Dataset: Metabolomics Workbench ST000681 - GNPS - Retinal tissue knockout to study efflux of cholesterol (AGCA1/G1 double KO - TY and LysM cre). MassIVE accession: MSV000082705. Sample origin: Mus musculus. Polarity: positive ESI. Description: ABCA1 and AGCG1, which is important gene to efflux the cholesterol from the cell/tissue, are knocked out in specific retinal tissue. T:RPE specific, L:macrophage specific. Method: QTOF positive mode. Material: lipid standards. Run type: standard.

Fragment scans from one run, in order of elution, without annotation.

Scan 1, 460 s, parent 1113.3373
[
59.063=4
355.070=6
371.099=7
373.099=4
429.087=4
445.120=5
1039.265=9
1072.299=37
1074.308=100
1113.334=79
]

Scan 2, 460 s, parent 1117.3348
[
1039.274=5
1072.303=14
1074.303=57
1113.336=100
1114.342=7
1117.329=36
]

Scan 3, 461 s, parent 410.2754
[
115.077=5
132.138=7
175.132=2
273.173=3
279.086=3
301.140=100
366.170=4
366.261=32
393.304=3
410.281=19
]

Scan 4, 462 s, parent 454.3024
[
101.061=6
132.139=5
151.027=4
279.089=4
301.141=100
366.264=30
410.270=19
410.316=7
413.266=38
454.299=33
]

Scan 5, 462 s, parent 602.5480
[
264.269=14
292.300=3
301.144=18
302.141=14
413.268=3
500.381=7
562.561=22
580.296=5
580.541=56
602.542=100
]

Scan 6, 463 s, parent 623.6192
[
264.271=7
301.140=5
302.145=5
384.325=3
500.381=2
562.556=15
580.541=29
602.436=6
602.547=100
623.617=4
]

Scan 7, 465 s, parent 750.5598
[
88.113=10
607.565=56
609.568=8
663.451=2
721.505=9
748.583=32
750.558=100
]

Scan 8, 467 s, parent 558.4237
[
264.269=27
282.280=9
301.140=5
391.284=3
413.265=100
534.524=16
541.393=6
552.534=20
552.639=4
558.423=21
]

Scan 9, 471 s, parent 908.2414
[
283.176=3
299.061=6
355.068=18
359.028=6
371.101=24
382.247=2
429.087=9
445.120=15
468.324=35
908.236=100
]

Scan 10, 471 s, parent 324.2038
[
59.051=20
87.045=16
115.076=27
149.022=100
205.086=21
289.193=13
289.205=27
307.210=29
313.156=31
324.202=32
]

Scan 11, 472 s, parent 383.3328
[
279.091=12
301.140=45
324.208=2
324.243=3
324.325=4
365.112=2
366.212=4
366.265=63
366.367=2
383.328=100
]

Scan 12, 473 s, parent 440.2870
[
87.044=10
175.133=12
301.139=26
302.148=11
366.260=24
367.268=100
383.329=60
384.296=24
384.333=51
440.284=53
]
